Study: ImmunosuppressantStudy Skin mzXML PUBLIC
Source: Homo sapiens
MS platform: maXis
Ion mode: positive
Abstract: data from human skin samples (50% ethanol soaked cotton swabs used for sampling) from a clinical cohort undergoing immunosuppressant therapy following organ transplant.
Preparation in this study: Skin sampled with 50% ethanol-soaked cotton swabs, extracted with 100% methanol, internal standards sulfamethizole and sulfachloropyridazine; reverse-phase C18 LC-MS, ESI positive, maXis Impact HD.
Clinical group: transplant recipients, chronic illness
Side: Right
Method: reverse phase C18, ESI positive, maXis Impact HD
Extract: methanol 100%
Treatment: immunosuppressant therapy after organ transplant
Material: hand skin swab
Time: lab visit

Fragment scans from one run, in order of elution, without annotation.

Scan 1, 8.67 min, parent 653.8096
147.0469, 100
119.0518, 94
133.0853, 76
167.0555, 66
89.0588, 65
207.1048, 52
163.0782, 49
239.0965, 39
299.0619, 38
177.1141, 25

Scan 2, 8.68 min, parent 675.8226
133.0859, 100
147.0467, 93
167.0545, 79
89.0592, 76
119.0510, 75
207.1061, 55
149.0437, 41
299.0622, 38
189.0935, 32
239.0925, 30

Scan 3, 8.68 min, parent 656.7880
656.7883, 100
133.0850, 8
167.0551, 7
239.0930, 6
119.0522, 6
147.0480, 6
311.2910, 4
207.1044, 4
89.0591, 3
299.0618, 2

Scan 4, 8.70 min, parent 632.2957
133.0851, 100
119.0526, 81
239.0938, 78
211.0912, 63
207.1031, 60
89.0597, 56
167.0560, 56
149.0428, 50
347.2186, 47
147.0467, 44

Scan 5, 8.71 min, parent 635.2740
635.2722, 100
211.0937, 19
633.4740, 13
167.0565, 13
147.0500, 12
133.0855, 9
311.2904, 8
240.0878, 8
283.2554, 8
309.2854, 8

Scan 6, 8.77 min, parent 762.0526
177.1122, 100
133.0861, 96
166.0901, 51
89.0589, 48
188.1034, 47
221.1385, 45
283.1739, 36
144.0770, 33
210.1160, 20
657.3666, 14

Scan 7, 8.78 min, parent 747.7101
177.1123, 100
133.0855, 76
166.0896, 39
144.0770, 37
188.1032, 33
221.1388, 31
89.0584, 27
283.1760, 26
178.1151, 16
175.0948, 16

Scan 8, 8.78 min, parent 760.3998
133.0859, 100
177.1118, 77
89.0584, 29
221.1385, 27
188.1022, 26
283.1740, 24
144.0762, 24
166.0904, 21
210.1155, 15
207.1032, 15

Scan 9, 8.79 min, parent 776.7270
133.0855, 100
177.1130, 66
283.1750, 38
115.0756, 30
221.1362, 26
89.0583, 23
144.0752, 23
166.0866, 22
269.2505, 19
188.1040, 18

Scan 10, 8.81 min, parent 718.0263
133.0861, 100
177.1122, 91
188.1037, 52
89.0594, 41
221.1375, 40
166.0901, 38
144.0766, 37
283.1749, 35
210.1154, 22
189.0954, 16

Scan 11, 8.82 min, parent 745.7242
177.1120, 100
133.0856, 89
283.1763, 37
89.0590, 35
720.0094, 33
221.1379, 24
144.0768, 22
157.1208, 18
166.0909, 18
283.2664, 18

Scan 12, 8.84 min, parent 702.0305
133.0857, 100
177.1122, 90
89.0592, 38
144.0770, 37
188.1029, 32
283.1741, 30
221.1384, 29
166.0899, 28
167.0543, 20
239.0956, 20
